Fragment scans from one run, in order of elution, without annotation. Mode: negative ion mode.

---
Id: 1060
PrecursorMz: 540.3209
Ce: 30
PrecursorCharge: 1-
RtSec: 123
mz: [101.023, 158.087, 188.105, 247.837, 253.217, 254.220, 255.223, 311.348, 401.121, 480.299]
i: [5, 6, 6, 6, 100, 95, 95, 6, 7, 20]

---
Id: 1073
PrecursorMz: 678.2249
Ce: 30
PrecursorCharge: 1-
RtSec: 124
mz: [120.883, 152.995, 262.009, 277.217, 305.667, 305.963, 343.813, 455.218, 474.262, 542.250, 610.235]
i: [7, 24, 12, 98, 8, 8, 8, 21, 37, 100, 10]

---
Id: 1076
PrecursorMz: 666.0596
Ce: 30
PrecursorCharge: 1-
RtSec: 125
mz: [89.123, 154.126, 309.299, 436.734, 443.113, 480.175, 614.231, 666.060]
i: [7, 8, 8, 8, 8, 8, 9, 100]

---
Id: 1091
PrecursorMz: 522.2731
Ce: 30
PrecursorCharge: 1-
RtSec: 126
mz: [78.959, 152.996, 153.999, 155.000, 171.006, 435.242]
i: [5, 100, 21, 27, 3, 22]

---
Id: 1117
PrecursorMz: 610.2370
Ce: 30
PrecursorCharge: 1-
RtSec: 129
mz: [152.996, 205.983, 262.009, 277.217, 279.233, 280.020, 281.239, 309.268, 406.746, 455.219, 474.262, 542.250]
i: [61, 10, 17, 100, 25, 16, 8, 6, 8, 23, 35, 82]

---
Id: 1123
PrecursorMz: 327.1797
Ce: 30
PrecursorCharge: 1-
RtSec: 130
mz: [83.053, 102.948, 137.064, 146.938, 154.837, 185.008, 185.118, 269.213, 327.181]
i: [2, 3, 3, 4, 2, 7, 3, 3, 100]

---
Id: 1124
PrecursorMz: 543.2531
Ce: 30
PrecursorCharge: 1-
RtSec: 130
mz: [82.988, 120.160, 139.124, 152.996, 153.999, 277.216, 278.220, 278.883, 279.232, 303.000, 443.790, 498.833]
i: [14, 12, 12, 68, 12, 35, 100, 12, 15, 12, 11, 13]

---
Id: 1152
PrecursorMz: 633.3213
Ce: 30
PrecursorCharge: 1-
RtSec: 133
mz: [112.985, 113.989, 279.233, 280.236]
i: [100, 6, 5, 5]

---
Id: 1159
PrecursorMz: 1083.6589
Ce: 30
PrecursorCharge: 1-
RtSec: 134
mz: [279.233, 504.309]
i: [100, 45]

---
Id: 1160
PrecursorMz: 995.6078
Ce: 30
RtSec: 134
mz: [279.233, 476.278]
i: [100, 16]

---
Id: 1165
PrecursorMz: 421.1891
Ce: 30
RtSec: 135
mz: [99.113, 108.611, 114.503, 136.186, 137.466, 145.493, 173.486]
i: [11, 12, 18, 15, 13, 11, 100]

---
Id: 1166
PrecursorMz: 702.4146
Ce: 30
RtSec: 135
mz: [99.895, 103.870, 132.974, 141.130, 219.803, 375.906, 386.839, 396.981, 405.163]
i: [100, 81, 99, 80, 79, 81, 82, 86, 93]

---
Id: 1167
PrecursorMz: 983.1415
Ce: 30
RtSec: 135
mz: [195.181, 406.994, 419.338, 701.429]
i: [80, 90, 100, 94]

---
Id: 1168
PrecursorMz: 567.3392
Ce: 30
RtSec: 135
mz: [279.233, 280.236, 281.239, 282.242, 507.318]
i: [43, 100, 63, 48, 16]

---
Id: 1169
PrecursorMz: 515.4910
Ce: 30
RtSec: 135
mz: [122.056, 279.075, 279.232, 280.155, 396.390, 451.452]
i: [11, 11, 100, 10, 10, 11]

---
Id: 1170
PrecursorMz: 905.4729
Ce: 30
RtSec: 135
mz: [81.965, 87.871, 93.947, 106.972, 406.010, 466.700, 646.691, 817.284]
i: [78, 92, 94, 82, 84, 88, 100, 91]

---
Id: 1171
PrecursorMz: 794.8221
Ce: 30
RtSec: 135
mz: [174.881, 233.747, 279.233, 367.704, 433.327, 491.139, 504.242]
i: [63, 62, 100, 63, 75, 72, 73]

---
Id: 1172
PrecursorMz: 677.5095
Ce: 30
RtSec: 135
mz: [158.082, 227.287, 252.987, 272.748, 279.232, 311.328, 358.654, 402.179, 441.699, 474.327, 475.751, 500.107, 553.331, 555.770]
i: [18, 15, 15, 14, 100, 13, 14, 13, 13, 13, 12, 14, 16, 15]

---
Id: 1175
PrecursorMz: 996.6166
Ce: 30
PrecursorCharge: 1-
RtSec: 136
mz: [214.048, 279.233, 280.236, 476.278, 477.281]
i: [3, 100, 54, 12, 11]

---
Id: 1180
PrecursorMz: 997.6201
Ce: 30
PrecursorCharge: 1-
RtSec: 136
mz: [152.995, 214.048, 279.233, 280.236, 281.239, 476.277, 477.281, 478.285]
i: [4, 4, 100, 79, 26, 10, 12, 10]

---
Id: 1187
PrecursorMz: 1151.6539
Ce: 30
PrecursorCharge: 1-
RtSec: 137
mz: [80.971, 112.985, 278.299, 279.232, 291.049, 325.784, 407.434, 426.847, 451.362, 504.309, 547.306, 635.883, 722.092, 853.525, 923.412, 972.232, 985.697]
i: [5, 100, 5, 34, 5, 5, 5, 5, 6, 21, 6, 6, 6, 5, 5, 5, 5]

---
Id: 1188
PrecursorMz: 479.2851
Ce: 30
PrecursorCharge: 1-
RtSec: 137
mz: [152.996, 171.006, 279.233, 280.236, 281.239, 282.242]
i: [8, 6, 28, 100, 62, 79]

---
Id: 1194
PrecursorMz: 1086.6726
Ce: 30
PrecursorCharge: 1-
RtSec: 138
mz: [279.233, 280.236, 281.239, 282.241, 405.358, 504.308, 505.313, 506.315, 507.317, 901.320]
i: [88, 100, 39, 8, 4, 21, 37, 27, 18, 3]

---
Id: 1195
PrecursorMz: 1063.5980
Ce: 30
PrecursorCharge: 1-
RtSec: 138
mz: [279.233, 476.277]
i: [100, 45]

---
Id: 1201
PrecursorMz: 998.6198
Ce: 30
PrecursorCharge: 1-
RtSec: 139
mz: [152.995, 214.048, 279.233, 280.236, 281.239, 282.242, 476.278, 477.281, 478.286, 479.294]
i: [9, 4, 96, 100, 39, 12, 8, 12, 15, 9]

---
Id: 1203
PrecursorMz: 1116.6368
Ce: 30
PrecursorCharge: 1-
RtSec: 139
mz: [79.874, 152.995, 201.229, 241.012, 241.024, 279.233, 281.248, 283.294, 315.048, 356.698, 407.242, 434.342, 597.304]
i: [3, 34, 3, 17, 3, 3, 21, 3, 22, 3, 4, 3, 100]

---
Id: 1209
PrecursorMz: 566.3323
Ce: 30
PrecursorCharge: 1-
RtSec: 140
mz: [242.080, 279.233, 280.236, 281.239, 506.315]
i: [3, 84, 92, 100, 19]

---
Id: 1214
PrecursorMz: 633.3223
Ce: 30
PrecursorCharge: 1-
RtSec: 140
mz: [112.985, 113.988, 279.232, 280.236]
i: [100, 6, 6, 4]

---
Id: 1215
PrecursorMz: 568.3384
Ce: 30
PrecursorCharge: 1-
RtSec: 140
mz: [159.181, 165.992, 166.076, 244.084, 279.232, 280.236, 281.239, 282.242, 283.245, 506.313, 508.320]
i: [3, 3, 4, 4, 41, 81, 100, 44, 33, 4, 11]

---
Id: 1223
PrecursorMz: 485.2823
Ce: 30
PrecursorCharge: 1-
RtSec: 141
mz: [485.200, 485.282, 485.366]
i: [1, 100, 1]

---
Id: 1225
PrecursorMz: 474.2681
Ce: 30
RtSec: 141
mz: [196.038, 277.217]
i: [5, 100]

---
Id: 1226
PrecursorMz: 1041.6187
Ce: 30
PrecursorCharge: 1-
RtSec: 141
mz: [78.959, 152.996, 171.006, 435.251, 522.283]
i: [4, 100, 4, 71, 18]

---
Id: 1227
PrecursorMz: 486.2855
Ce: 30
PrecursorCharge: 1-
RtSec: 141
mz: [486.202, 486.285, 486.352, 486.367]
i: [1, 100, 1, 1]

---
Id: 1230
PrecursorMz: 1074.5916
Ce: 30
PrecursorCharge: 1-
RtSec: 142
mz: [88.057, 106.007, 144.912, 150.182, 152.995, 241.012, 279.232, 280.235, 281.249, 315.048, 345.943, 357.381, 505.313, 509.581, 597.304, 774.990, 805.854, 835.907]
i: [6, 5, 6, 6, 45, 8, 19, 5, 21, 13, 7, 6, 9, 6, 100, 6, 6, 6]

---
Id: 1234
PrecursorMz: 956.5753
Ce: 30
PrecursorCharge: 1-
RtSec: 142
mz: [103.139, 279.233, 280.236, 281.239, 282.242, 355.907, 453.148, 453.819, 467.536, 476.281, 477.281, 478.291, 479.295]
i: [6, 83, 100, 50, 13, 6, 7, 7, 6, 14, 12, 26, 26]

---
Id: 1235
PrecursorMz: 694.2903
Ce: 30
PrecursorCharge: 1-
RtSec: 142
mz: [89.968, 123.877, 136.065, 146.828, 146.961, 150.154, 174.956, 279.232, 314.782, 319.110, 439.785, 596.537]
i: [3, 4, 4, 4, 41, 4, 100, 6, 3, 3, 4, 4]

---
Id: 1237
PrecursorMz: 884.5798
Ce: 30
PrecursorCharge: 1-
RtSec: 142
mz: [279.233, 476.278]
i: [100, 11]

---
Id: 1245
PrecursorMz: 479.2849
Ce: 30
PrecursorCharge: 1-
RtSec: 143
mz: [78.959, 152.996, 171.006, 279.233, 280.236, 281.239, 282.242, 405.262]
i: [5, 14, 11, 28, 100, 56, 74, 5]

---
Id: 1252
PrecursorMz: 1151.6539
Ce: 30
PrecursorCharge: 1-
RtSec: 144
mz: [112.985, 202.124, 242.849, 279.233, 299.751, 407.999, 408.029, 428.952, 504.309, 988.936, 1048.925, 1128.713]
i: [100, 8, 9, 31, 7, 8, 10, 7, 18, 10, 8, 8]

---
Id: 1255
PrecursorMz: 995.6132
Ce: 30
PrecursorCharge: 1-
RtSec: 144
mz: [279.233, 476.278]
i: [100, 17]

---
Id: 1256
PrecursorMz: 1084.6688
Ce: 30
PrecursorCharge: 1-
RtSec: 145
mz: [242.080, 279.233, 280.236, 504.309, 505.313]
i: [4, 100, 49, 39, 33]

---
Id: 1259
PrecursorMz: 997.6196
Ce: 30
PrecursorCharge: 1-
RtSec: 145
mz: [152.996, 214.048, 279.233, 280.236, 281.239, 433.236, 476.278, 477.282, 478.288]
i: [5, 5, 100, 85, 26, 4, 12, 16, 13]

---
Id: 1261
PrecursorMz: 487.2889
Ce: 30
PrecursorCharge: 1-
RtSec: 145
mz: [173.491, 487.289]
i: [2, 100]

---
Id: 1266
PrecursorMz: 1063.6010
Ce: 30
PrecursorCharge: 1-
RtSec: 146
mz: [214.048, 279.233, 476.277, 544.266]
i: [4, 100, 61, 7]

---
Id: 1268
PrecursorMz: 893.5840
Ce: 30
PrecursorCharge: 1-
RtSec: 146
mz: [485.282]
i: [100]

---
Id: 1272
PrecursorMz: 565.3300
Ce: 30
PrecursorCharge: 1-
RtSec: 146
mz: [279.233, 280.236, 505.313]
i: [54, 100, 16]

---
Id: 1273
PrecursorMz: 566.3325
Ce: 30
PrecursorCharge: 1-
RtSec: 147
mz: [242.080, 279.233, 280.236, 281.239, 505.312, 506.315]
i: [3, 86, 93, 100, 3, 27]

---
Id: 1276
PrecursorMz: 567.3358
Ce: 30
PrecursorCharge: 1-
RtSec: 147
mz: [100.933, 158.975, 279.233, 280.236, 281.239, 282.242, 505.313, 506.315, 507.318]
i: [23, 14, 44, 100, 61, 44, 3, 4, 22]

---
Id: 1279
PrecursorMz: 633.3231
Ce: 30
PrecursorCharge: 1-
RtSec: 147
mz: [112.985, 113.989, 279.233, 280.236, 485.282]
i: [100, 6, 6, 5, 3]

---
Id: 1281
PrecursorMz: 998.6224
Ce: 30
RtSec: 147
mz: [152.995, 216.146, 234.285, 279.233, 280.236, 281.239, 282.241, 476.278, 477.281, 478.287, 479.289, 558.182, 737.391, 909.339]
i: [19, 5, 6, 100, 94, 40, 11, 8, 18, 20, 10, 6, 6, 6]

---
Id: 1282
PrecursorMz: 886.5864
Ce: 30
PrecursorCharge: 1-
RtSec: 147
mz: [152.995, 279.233, 280.236, 281.239, 476.278, 477.280, 478.289]
i: [4, 100, 92, 32, 10, 17, 20]

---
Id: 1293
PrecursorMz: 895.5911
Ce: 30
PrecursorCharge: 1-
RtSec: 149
mz: [485.282, 486.285, 486.327, 487.288]
i: [46, 100, 3, 66]

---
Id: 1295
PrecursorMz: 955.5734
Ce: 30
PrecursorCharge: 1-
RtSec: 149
mz: [152.995, 279.233, 280.236, 281.239, 476.276, 477.281, 478.289]
i: [3, 100, 84, 24, 14, 19, 24]

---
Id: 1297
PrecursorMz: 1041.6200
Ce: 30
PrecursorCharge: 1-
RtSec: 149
mz: [78.959, 119.995, 148.818, 152.996, 168.920, 286.326, 310.160, 317.231, 323.216, 369.221, 391.160, 435.251, 515.435, 522.284, 596.733, 737.132]
i: [5, 3, 3, 100, 3, 3, 4, 3, 3, 4, 3, 66, 3, 22, 3, 3]

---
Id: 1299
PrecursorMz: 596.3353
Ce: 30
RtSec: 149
mz: [96.959, 128.010, 152.996, 153.999, 155.033, 190.000, 220.146, 221.154, 241.012, 242.015, 276.161, 279.233, 280.236, 315.048, 362.172, 375.179, 485.284, 596.334]
i: [4, 4, 39, 6, 27, 4, 4, 14, 15, 4, 5, 32, 24, 8, 18, 57, 6, 100]

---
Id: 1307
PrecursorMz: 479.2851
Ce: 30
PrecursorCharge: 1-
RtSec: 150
mz: [78.959, 152.996, 171.006, 196.038, 198.042, 279.233, 280.236, 281.239, 282.242, 405.261]
i: [5, 13, 9, 4, 5, 27, 100, 58, 71, 3]

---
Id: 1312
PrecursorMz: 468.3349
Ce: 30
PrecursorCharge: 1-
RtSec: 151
mz: [173.486, 279.233]
i: [15, 100]

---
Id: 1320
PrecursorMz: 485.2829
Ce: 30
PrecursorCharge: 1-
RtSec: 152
mz: [485.200, 485.217, 485.283, 485.366]
i: [1, 1, 100, 1]

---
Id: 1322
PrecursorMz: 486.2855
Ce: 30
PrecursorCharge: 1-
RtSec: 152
mz: [486.202, 486.286, 486.352, 486.369]
i: [1, 100, 1, 1]

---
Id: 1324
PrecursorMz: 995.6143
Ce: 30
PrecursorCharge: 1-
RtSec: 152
mz: [196.038, 279.233, 476.278]
i: [5, 100, 32]

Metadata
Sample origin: Helicoverpa armigera
Instrument: Thermo Fusion Tribrid Orbitrap
Method: negative mode
Material: whole larvae
Time: early response (0.5-6 h)
Treatment: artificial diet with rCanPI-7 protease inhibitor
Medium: artificial diet
Run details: sample source: Early
Dataset: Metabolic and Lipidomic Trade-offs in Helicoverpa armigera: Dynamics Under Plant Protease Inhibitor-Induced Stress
